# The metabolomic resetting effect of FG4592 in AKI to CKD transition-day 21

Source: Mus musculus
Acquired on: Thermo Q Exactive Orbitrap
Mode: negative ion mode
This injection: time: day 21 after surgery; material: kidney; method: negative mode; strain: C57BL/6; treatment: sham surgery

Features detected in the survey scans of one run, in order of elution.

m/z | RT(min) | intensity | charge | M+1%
238.913 | 11.40 | 4.6e4 | - | -
202.051 | 11.40 | 4.4e4 | - | -
166.993 | 11.40 | 3.1e4 | - | -
393.030 | 11.40 | 2.7e4 | - | -
196.061 | 11.40 | 2.6e4 | - | -
151.014 | 11.41 | 1.1e5 | - | -
541.165 | 11.41 | 6.2e4 | - | -
177.055 | 11.41 | 2.8e4 | - | -
115.919 | 11.42 | 6.1e5 | - | -
309.171 | 11.42 | 1.0e5 | - | -
316.891 | 11.42 | 7.6e4 | - | -
96.959 | 11.42 | 3.1e4 | - | -
408.243 | 11.42 | 3.0e4 | - | -
119.024 | 11.42 | 2.7e4 | - | -
184.097 | 11.42 | 2.7e4 | - | -
135.011 | 11.42 | 2.5e4 | - | -
244.138 | 11.43 | 5.9e5 | 1 | 11
142.050 | 11.43 | 4.4e5 | - | -
125.034 | 11.43 | 3.1e5 | - | -
628.259 | 11.43 | 1.3e5 | 2 | 63
353.038 | 11.43 | 8.1e4 | - | -
213.880 | 11.43 | 6.8e4 | - | -
267.073 | 11.43 | 6.5e4 | - | -
109.039 | 11.43 | 3.6e4 | - | -
343.996 | 11.43 | 3.4e4 | - | -
269.176 | 11.43 | 3.3e4 | - | -
407.248 | 11.43 | 3.0e4 | - | -
94.028 | 11.43 | 3.0e4 | - | -
189.076 | 11.43 | 2.7e4 | - | -
197.807 | 11.45 | 2.0e5 | - | -
362.202 | 11.45 | 1.2e5 | - | -
447.137 | 11.45 | 9.7e4 | - | -
215.165 | 11.45 | 9.4e4 | - | -
185.081 | 11.45 | 6.8e4 | - | -
515.086 | 11.45 | 6.4e4 | - | -
150.049 | 11.45 | 5.0e4 | - | -
464.270 | 11.45 | 4.6e4 | - | -
269.089 | 11.45 | 3.5e4 | - | -
295.104 | 11.45 | 3.1e4 | - | -
295.832 | 11.45 | 2.9e4 | - | -
241.120 | 11.45 | 2.6e4 | - | -
422.259 | 11.48 | 4.7e5 | 1 | 19
196.895 | 11.48 | 6.8e4 | - | -
239.165 | 11.48 | 6.3e4 | - | -
289.069 | 11.48 | 5.1e4 | - | -
88.003 | 11.48 | 4.8e4 | - | -
241.181 | 11.48 | 4.6e4 | - | -
466.285 | 11.48 | 4.4e4 | - | -
307.192 | 11.48 | 3.5e4 | - | -
179.046 | 11.48 | 3.3e4 | - | -
464.142 | 11.48 | 3.3e4 | - | -
127.896 | 11.48 | 3.2e4 | - | -
621.251 | 11.49 | 5.2e5 | 2 | 58
448.275 | 11.49 | 2.1e5 | - | -
619.254 | 11.49 | 6.6e4 | - | -
424.238 | 11.50 | 3.0e5 | - | -
444.244 | 11.50 | 1.6e5 | - | -
217.854 | 11.50 | 1.3e5 | - | -
379.216 | 11.50 | 1.2e5 | - | -
91.805 | 11.50 | 1.0e5 | - | -
378.232 | 11.50 | 1.0e5 | - | -
282.099 | 11.50 | 8.3e4 | - | -
377.220 | 11.50 | 6.4e4 | - | -
283.103 | 11.50 | 5.9e4 | - | -
406.228 | 11.50 | 5.7e4 | - | -
255.823 | 11.50 | 4.9e4 | - | -
257.819 | 11.50 | 3.5e4 | - | -
369.194 | 11.50 | 3.3e4 | - | -
146.081 | 11.50 | 3.1e4 | - | -
216.853 | 11.51 | 6.1e5 | - | -
195.810 | 11.51 | 1.7e5 | - | -
323.223 | 11.51 | 1.1e5 | - | -
465.148 | 11.51 | 9.0e4 | - | -
199.804 | 11.51 | 8.6e4 | - | -
214.859 | 11.51 | 7.0e4 | - | -
161.023 | 11.51 | 5.8e4 | - | -
200.092 | 11.51 | 5.2e4 | - | -
213.113 | 11.51 | 4.0e4 | - | -
269.046 | 11.54 | 4.8e5 | - | -
448.220 | 11.54 | 2.6e5 | 1 | 22
421.202 | 11.54 | 7.8e4 | - | -
435.204 | 11.54 | 7.1e4 | - | -
352.980 | 11.54 | 5.0e4 | - | -
239.067 | 11.54 | 5.0e4 | - | -
311.224 | 11.54 | 3.9e4 | - | -
176.034 | 11.54 | 3.8e4 | - | -
238.072 | 11.54 | 3.0e4 | - | -
169.086 | 11.54 | 2.9e4 | - | -
136.998 | 11.56 | 4.2e5 | 1 | 8
148.043 | 11.56 | 4.0e5 | - | -
376.217 | 11.56 | 3.8e5 | - | -
165.055 | 11.56 | 1.4e5 | - | -
344.154 | 11.56 | 1.4e5 | - | -
143.914 | 11.56 | 1.2e5 | - | -
124.003 | 11.56 | 1.1e5 | - | -
485.150 | 11.56 | 1.0e5 | - | -
213.879 | 11.56 | 7.4e4 | - | -
705.299 | 11.56 | 5.3e4 | - | -
185.010 | 11.56 | 4.5e4 | - | -
178.025 | 11.56 | 4.1e4 | - | -
109.028 | 11.56 | 3.7e4 | - | -
178.087 | 11.56 | 3.7e4 | - | -
175.024 | 11.56 | 3.7e4 | - | -
188.056 | 11.56 | 2.9e4 | - | -
159.055 | 11.56 | 2.7e4 | - | -
146.907 | 11.57 | 5.5e4 | - | -
185.962 | 11.57 | 5.2e4 | - | -
146.960 | 11.57 | 3.5e4 | - | -
526.353 | 11.57 | 3.4e4 | - | -
166.015 | 11.57 | 3.2e4 | - | -
162.030 | 11.57 | 3.1e4 | - | -
826.562 | 11.57 | 3.1e4 | - | -
150.888 | 11.59 | 2.2e5 | - | -
146.965 | 11.59 | 2.0e5 | - | -
446.259 | 11.59 | 1.6e5 | 1 | 27
308.993 | 11.59 | 9.1e4 | - | -
161.913 | 11.59 | 8.0e4 | - | -
215.032 | 11.59 | 5.1e4 | - | -
124.014 | 11.59 | 5.0e4 | - | -
186.077 | 11.59 | 4.5e4 | - | -
452.280 | 11.59 | 4.4e4 | - | -
120.895 | 11.59 | 4.2e4 | - | -
119.946 | 11.59 | 4.0e4 | - | -
151.998 | 11.59 | 3.6e4 | - | -
350.201 | 11.59 | 3.1e4 | - | -
124.050 | 11.59 | 2.9e4 | - | -
136.998 | 11.61 | 4.6e5 | 1 | 7
118.898 | 11.61 | 1.5e5 | - | -
177.902 | 11.61 | 9.6e4 | - | -
116.920 | 11.61 | 8.2e4 | - | -
202.965 | 11.61 | 6.4e4 | - | -
134.888 | 11.61 | 4.5e4 | - | -
481.314 | 11.61 | 3.7e4 | - | -
766.541 | 11.61 | 3.7e4 | - | -
114.935 | 11.61 | 3.2e4 | - | -
153.867 | 11.62 | 1.4e5 | - | -
125.899 | 11.62 | 4.5e4 | - | -
337.090 | 11.62 | 4.2e4 | - | -
210.077 | 11.62 | 4.2e4 | - | -
125.042 | 11.62 | 3.6e4 | - | -
138.027 | 11.62 | 3.5e4 | - | -
387.115 | 11.62 | 3.2e4 | - | -
162.982 | 11.62 | 3.1e4 | - | -
377.086 | 11.62 | 3.0e4 | - | -
436.203 | 11.62 | 2.6e4 | - | -
167.836 | 11.64 | 3.7e5 | - | -
364.217 | 11.64 | 3.5e5 | - | -
171.831 | 11.64 | 2.0e5 | - | -
613.253 | 11.64 | 1.3e5 | - | -
155.865 | 11.64 | 8.7e4 | - | -
221.082 | 11.64 | 8.3e4 | - | -
500.058 | 11.64 | 5.5e4 | - | -
173.828 | 11.64 | 5.5e4 | - | -
161.081 | 11.64 | 3.7e4 | - | -
274.881 | 11.64 | 3.5e4 | - | -
213.088 | 11.64 | 2.8e4 | - | -
208.098 | 11.64 | 2.7e4 | - | -
272.884 | 11.65 | 4.2e5 | - | -
125.023 | 11.65 | 1.1e5 | - | -
467.142 | 11.65 | 1.1e5 | - | -
590.250 | 11.65 | 1.0e5 | 1 | 61
330.175 | 11.65 | 9.7e4 | - | -
333.208 | 11.65 | 6.7e4 | - | -
542.105 | 11.65 | 5.3e4 | - | -
249.150 | 11.65 | 4.2e4 | - | -
388.217 | 11.65 | 3.8e4 | - | -
287.223 | 11.65 | 3.7e4 | - | -
195.066 | 11.65 | 3.2e4 | - | -
329.234 | 11.67 | 1.9e5 | - | -
277.145 | 11.67 | 1.5e5 | 1 | 22
247.101 | 11.67 | 1.4e5 | - | -
444.243 | 11.67 | 1.3e5 | - | -
203.111 | 11.67 | 1.2e5 | - | -
285.208 | 11.67 | 5.0e4 | - | -
409.227 | 11.67 | 3.3e4 | - | -
185.118 | 11.67 | 3.2e4 | - | -
343.213 | 11.67 | 3.1e4 | - | -
341.074 | 11.67 | 3.1e4 | - | -
420.244 | 11.69 | 1.8e5 | 1 | 37
341.179 | 11.69 | 5.3e4 | - | -
155.192 | 11.70 | 2.3e5 | - | -
590.244 | 11.70 | 1.9e5 | 2 | 91
757.347 | 11.70 | 1.2e5 | - | -
92.672 | 11.70 | 1.0e5 | - | -
155.317 | 11.70 | 9.6e4 | - | -
275.151 | 11.71 | 1.6e5 | - | -
336.185 | 11.71 | 1.3e5 | - | -
468.244 | 11.72 | 1.3e5 | 1 | 30
359.085 | 11.72 | 1.0e5 | - | -
367.244 | 11.72 | 6.7e4 | - | -
172.061 | 11.72 | 6.2e4 | - | -
229.144 | 11.72 | 5.1e4 | - | -
158.081 | 11.73 | 5.1e5 | - | -
87.007 | 11.73 | 4.1e5 | - | -
436.275 | 11.73 | 3.7e5 | 1 | 32
323.022 | 11.73 | 2.4e5 | 1 | 12
215.165 | 11.73 | 1.9e5 | - | -
208.934 | 11.73 | 1.4e5 | - | -
136.039 | 11.73 | 1.2e5 | - | -
196.910 | 11.73 | 1.2e5 | - | -
